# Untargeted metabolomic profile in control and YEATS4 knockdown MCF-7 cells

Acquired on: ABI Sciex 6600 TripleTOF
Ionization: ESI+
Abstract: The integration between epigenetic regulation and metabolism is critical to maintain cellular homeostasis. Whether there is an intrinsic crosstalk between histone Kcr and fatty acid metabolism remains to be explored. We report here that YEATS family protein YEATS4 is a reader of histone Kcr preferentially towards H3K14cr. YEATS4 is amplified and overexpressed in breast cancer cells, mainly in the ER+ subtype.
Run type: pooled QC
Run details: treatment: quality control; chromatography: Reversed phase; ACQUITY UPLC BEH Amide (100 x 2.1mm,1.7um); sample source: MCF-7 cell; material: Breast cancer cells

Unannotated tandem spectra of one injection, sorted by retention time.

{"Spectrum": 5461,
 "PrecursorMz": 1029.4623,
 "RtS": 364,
 "peaks": [[515.237,10000],[772.350,6079],[956.370,455],[1029.471,8838]]}

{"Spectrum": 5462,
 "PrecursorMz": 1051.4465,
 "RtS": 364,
 "peaks": [[794.333,5054],[1051.447,10000]]}

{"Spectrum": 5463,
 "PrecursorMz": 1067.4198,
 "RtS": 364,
 "peaks": [[794.333,7690],[810.312,3972],[1051.438,10000],[1067.421,4287]]}

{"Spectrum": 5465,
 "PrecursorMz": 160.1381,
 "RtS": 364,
 "peaks": [[43.019,671],[44.052,447],[45.060,443],[55.057,10000],[58.068,706],[59.051,2888],[60.083,5415],[83.053,3770],[101.064,3054],[160.139,686]]}

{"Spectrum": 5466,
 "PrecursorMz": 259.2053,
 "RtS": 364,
 "peaks": [[60.082,765],[86.099,1064],[87.103,2075],[104.110,5679],[105.113,10000],[125.004,4087],[126.007,1180],[167.072,592],[184.080,448],[185.082,1028]]}

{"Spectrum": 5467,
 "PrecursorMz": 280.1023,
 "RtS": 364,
 "peaks": [[86.098,2542],[104.110,7905],[105.115,771],[221.026,10000]]}

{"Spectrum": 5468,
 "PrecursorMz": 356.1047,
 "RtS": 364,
 "peaks": [[86.098,2288],[104.110,10000],[162.954,2477],[192.959,1027],[221.026,4905],[222.026,576],[236.993,501]]}

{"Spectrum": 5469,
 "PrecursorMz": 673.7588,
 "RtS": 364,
 "peaks": [[86.099,535],[104.109,4092],[160.139,802],[162.952,535],[280.101,6221],[296.074,10000],[361.229,802],[537.210,5884],[553.174,3113],[554.202,1337]]}

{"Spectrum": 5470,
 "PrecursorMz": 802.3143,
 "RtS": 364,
 "peaks": [[104.109,712],[280.101,569],[296.076,1954],[486.137,427],[537.223,1819],[545.200,3669],[553.190,3376],[794.314,4397],[795.352,782],[802.303,10000]]}

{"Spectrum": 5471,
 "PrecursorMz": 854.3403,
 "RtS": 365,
 "peaks": [[296.074,560],[486.127,560],[537.210,840],[545.210,1534],[553.207,840],[691.229,560],[735.242,1121],[794.322,10000],[802.315,2629],[810.304,1121]]}

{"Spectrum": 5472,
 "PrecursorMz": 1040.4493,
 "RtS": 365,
 "peaks": [[515.228,5732],[761.728,2866],[772.354,2866],[783.329,10000],[783.832,2866],[794.341,5698],[802.311,2866],[911.899,8633],[912.383,5732],[1040.462,5732]]}

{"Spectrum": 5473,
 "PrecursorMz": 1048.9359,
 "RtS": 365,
 "peaks": [[662.753,1018],[663.274,1018],[791.310,1527],[791.828,1527],[911.908,1527],[919.895,1527],[920.369,4607],[920.893,2546],[1040.448,2036],[1048.938,10000]]}

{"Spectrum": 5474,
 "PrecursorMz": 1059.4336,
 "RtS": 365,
 "peaks": [[662.764,953],[791.836,1431],[794.333,2384],[802.299,8740],[810.304,2712],[811.320,953],[1048.938,1907],[1051.465,3247],[1052.450,2384],[1059.428,10000]]}

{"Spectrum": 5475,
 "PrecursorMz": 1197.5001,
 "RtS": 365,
 "peaks": [[152.026,995],[428.457,995],[466.921,995],[515.221,995],[794.318,2795],[940.396,7842],[1051.424,9526],[1052.432,1493],[1059.437,2488],[1197.514,10000]]}

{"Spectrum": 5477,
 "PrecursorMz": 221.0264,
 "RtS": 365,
 "peaks": [[56.965,2500],[58.067,2500],[78.978,2500],[83.065,2500],[86.100,5000],[104.120,2500],[114.001,5000],[124.013,10000],[125.006,5000],[162.951,5000]]}

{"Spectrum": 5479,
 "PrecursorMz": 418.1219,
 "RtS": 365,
 "peaks": [[86.100,1241],[104.110,10000],[124.018,620],[130.051,1241],[160.141,3103],[161.142,2482],[176.043,1241],[192.965,1241],[236.991,1241],[296.077,3442]]}

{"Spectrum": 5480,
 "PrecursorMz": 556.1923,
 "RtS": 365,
 "peaks": [[104.109,4675],[105.115,1403],[239.007,1403],[240.001,1403],[258.114,2103],[280.099,2805],[296.074,2103],[297.074,2805],[298.073,6577],[299.073,10000]]}

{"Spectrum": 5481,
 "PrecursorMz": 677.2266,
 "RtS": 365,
 "peaks": [[104.110,3281],[258.123,3035],[280.099,5967],[296.074,1214],[298.085,1214],[299.078,1214],[420.118,4985],[537.207,10000],[545.171,1821],[677.235,6011]]}

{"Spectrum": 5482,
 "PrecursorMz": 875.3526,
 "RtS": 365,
 "peaks": [[104.117,1469],[147.177,734],[176.034,734],[280.101,2203],[522.215,1469],[537.227,3672],[699.264,1469],[794.322,10000],[795.356,1469],[810.316,3672]]}

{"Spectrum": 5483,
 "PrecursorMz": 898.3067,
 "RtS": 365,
 "peaks": [[104.112,677],[280.106,452],[296.074,677],[384.075,452],[537.201,903],[545.204,2961],[641.206,2866],[801.340,677],[802.323,10000],[898.320,3860]]}

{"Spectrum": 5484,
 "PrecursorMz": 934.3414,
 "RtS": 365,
 "peaks": [[516.240,1635],[545.194,2451],[677.239,3269],[734.755,1635],[784.557,1635],[794.314,4084],[802.307,6187],[817.312,1635],[898.336,1635],[934.342,10000]]}

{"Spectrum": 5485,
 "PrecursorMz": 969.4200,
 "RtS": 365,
 "peaks": [[712.327,454],[735.247,434],[794.314,10000],[969.432,6968]]}

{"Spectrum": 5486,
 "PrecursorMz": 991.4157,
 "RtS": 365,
 "peaks": [[537.207,1040],[734.302,4407],[794.338,8223],[969.418,603],[991.420,10000]]}

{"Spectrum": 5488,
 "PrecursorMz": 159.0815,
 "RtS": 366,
 "peaks": [[43.056,729],[70.067,10000],[113.074,519]]}

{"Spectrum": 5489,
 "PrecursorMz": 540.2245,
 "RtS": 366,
 "peaks": [[70.067,2922],[104.110,3652],[221.024,2922],[222.026,2191],[280.101,6211],[281.104,10000],[282.104,9478],[283.110,9810],[522.225,2191],[540.231,2922]]}

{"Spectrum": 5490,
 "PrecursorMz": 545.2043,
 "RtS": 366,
 "peaks": [[86.098,2349],[104.112,5112],[221.030,897],[280.101,5659],[281.109,897],[296.079,6606],[427.057,10000],[486.125,9082],[537.210,3601],[545.201,2898]]}

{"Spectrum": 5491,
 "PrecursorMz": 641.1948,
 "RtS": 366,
 "peaks": [[104.110,2067],[258.121,417],[280.106,3650],[296.077,556],[324.992,1126],[383.081,417],[384.081,10000],[427.051,818],[486.112,1464],[545.207,4900]]}

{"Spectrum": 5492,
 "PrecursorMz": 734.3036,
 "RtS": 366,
 "peaks": [[104.109,1268],[280.099,4204],[384.083,475],[477.186,2847],[537.220,10000],[734.309,2920]]}

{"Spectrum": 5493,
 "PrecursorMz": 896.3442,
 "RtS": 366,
 "peaks": [[104.109,1053],[280.108,2439],[477.192,1404],[537.217,10000],[618.150,1404],[647.166,2456],[721.248,2047],[734.309,2106],[750.260,2698],[896.341,7759]]}

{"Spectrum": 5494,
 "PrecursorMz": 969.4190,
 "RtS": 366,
 "peaks": [[104.107,748],[712.316,748],[735.231,561],[794.310,10000],[896.349,561],[969.423,9307]]}

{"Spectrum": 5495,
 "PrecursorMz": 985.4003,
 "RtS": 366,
 "peaks": [[104.110,779],[280.110,520],[592.058,520],[707.179,520],[728.270,1906],[735.231,520],[751.200,779],[794.318,1863],[969.405,1516],[985.389,10000]]}

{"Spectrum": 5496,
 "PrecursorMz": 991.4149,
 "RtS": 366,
 "peaks": [[537.227,1240],[734.306,4119],[794.326,8882],[985.389,556],[991.407,10000]]}

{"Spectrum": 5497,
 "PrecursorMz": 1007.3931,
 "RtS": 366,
 "peaks": [[104.110,927],[163.116,927],[280.106,1854],[537.217,1854],[734.309,2318],[750.268,3423],[794.334,10000],[810.308,1854],[991.407,4370],[1007.392,6338]]}

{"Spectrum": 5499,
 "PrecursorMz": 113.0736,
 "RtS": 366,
 "peaks": [[41.039,2142],[43.056,2500],[54.912,2500],[67.002,5000],[68.013,2500],[70.071,10000],[80.052,5000],[87.897,2500],[93.080,2500],[96.060,2500]]}

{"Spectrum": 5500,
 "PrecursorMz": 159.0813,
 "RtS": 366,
 "peaks": [[43.055,559],[70.066,10000],[113.075,560]]}

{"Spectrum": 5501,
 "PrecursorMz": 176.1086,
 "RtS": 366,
 "peaks": [[70.067,10000],[113.074,1028]]}

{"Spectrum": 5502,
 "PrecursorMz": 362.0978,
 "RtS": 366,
 "peaks": [[70.067,8188],[86.098,10000],[104.109,2102],[166.069,2678],[184.082,1840],[266.107,1982],[266.999,2351],[285.010,3774],[344.089,4976],[362.101,3574]]}

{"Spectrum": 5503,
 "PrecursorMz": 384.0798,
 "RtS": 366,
 "peaks": [[71.073,415],[86.098,2477],[104.110,415],[125.007,519],[184.080,1068],[265.111,519],[267.002,720],[325.003,10000],[344.089,1043],[362.098,1355]]}

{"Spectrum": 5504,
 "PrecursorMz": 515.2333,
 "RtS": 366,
 "peaks": [[104.110,1896],[258.121,10000]]}

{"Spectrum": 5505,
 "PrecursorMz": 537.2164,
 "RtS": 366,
 "peaks": [[104.110,980],[221.026,757],[280.103,10000]]}

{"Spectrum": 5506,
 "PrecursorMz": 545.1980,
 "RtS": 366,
 "peaks": [[104.110,578],[221.026,803],[280.103,10000],[427.051,466],[486.131,425],[537.217,434]]}

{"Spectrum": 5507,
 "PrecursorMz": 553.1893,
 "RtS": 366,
 "peaks": [[104.110,1123],[237.000,734],[296.077,10000]]}

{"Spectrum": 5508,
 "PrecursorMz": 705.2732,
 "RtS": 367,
 "peaks": [[104.106,1327],[237.002,1010],[280.101,3843],[296.079,10000],[361.221,468],[448.161,4810],[537.220,3608],[545.178,586],[705.271,3562]]}

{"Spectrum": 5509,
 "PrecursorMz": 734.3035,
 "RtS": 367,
 "peaks": [[104.109,1509],[280.101,4446],[477.193,2117],[537.217,10000],[545.184,403],[734.310,3052]]}

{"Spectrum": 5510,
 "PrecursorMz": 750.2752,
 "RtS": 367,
 "peaks": [[104.112,1061],[280.099,3196],[296.082,4656],[361.219,637],[477.189,1732],[493.178,848],[537.217,10000],[553.184,2759],[734.283,2273],[750.268,1349]]}

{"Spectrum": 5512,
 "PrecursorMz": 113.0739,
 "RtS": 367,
 "peaks": [[41.039,1578],[43.053,1578],[52.031,1578],[56.047,1578],[63.923,1578],[68.054,3157],[69.050,1578],[70.069,10000],[72.046,1578],[79.030,1578]]}

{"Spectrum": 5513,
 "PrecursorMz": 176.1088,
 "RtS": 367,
 "peaks": [[70.067,10000],[113.075,1024]]}

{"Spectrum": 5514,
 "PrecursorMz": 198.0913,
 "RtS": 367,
 "peaks": [[70.067,10000],[98.978,843],[113.074,1603],[153.070,513]]}

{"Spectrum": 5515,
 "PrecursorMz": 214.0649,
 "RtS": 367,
 "peaks": [[55.055,1516],[56.966,6064],[70.066,4548],[71.074,1516],[78.980,1516],[83.974,1516],[124.016,4548],[151.023,3032],[153.040,10000],[154.026,3032]]}

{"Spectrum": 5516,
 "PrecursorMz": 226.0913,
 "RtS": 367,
 "peaks": [[45.036,419],[71.076,2168],[86.100,10000],[98.982,1416],[104.112,1047],[122.993,837],[124.008,5229],[125.007,5439],[166.069,6768],[167.012,3843]]}

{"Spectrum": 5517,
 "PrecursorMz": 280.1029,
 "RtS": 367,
 "peaks": [[86.098,2830],[104.110,7964],[221.028,10000]]}

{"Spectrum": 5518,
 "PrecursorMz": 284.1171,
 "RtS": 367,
 "peaks": [[71.073,795],[86.098,10000],[101.043,2466],[104.110,6045],[125.004,6055],[166.069,3528],[184.080,3594],[207.030,2233],[221.028,6519],[266.109,2059]]}

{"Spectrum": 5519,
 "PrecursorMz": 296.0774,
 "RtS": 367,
 "peaks": [[86.097,3542],[104.110,10000],[236.998,486]]}

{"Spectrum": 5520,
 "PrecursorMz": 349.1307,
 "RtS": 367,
 "peaks": [[76.021,1190],[84.046,3752],[86.097,1079],[104.109,1249],[130.052,3723],[142.035,7554],[170.033,3264],[171.081,10000],[227.052,952],[245.070,2494]]}

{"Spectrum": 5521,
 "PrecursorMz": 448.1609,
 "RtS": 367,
 "peaks": [[104.110,3311],[171.081,468],[221.028,4707],[280.101,10000]]}

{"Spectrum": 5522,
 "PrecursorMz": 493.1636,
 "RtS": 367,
 "peaks": [[86.097,905],[104.110,4524],[221.028,1134],[237.002,3052],[280.101,3313],[296.074,10000]]}

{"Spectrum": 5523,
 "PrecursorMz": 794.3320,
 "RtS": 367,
 "peaks": [[104.112,896],[280.103,2659],[296.072,964],[361.221,538],[537.217,8975],[794.338,10000]]}

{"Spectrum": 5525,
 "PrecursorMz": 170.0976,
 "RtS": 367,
 "peaks": [[56.052,1189],[68.052,1210],[81.048,1191],[83.062,7197],[95.065,800],[96.071,4202],[97.079,1936],[109.078,2834],[124.093,10000]]}

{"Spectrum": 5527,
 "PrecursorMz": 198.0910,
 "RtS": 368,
 "peaks": [[54.985,620],[56.051,620],[58.066,1241],[60.084,620],[76.035,620],[84.085,1862],[98.980,7651],[138.055,2482],[153.071,10000],[155.074,1241]]}

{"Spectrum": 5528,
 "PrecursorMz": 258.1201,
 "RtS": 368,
 "peaks": [[60.082,641],[86.100,2356],[104.110,10000],[125.004,3789],[166.069,598],[184.080,1095]]}
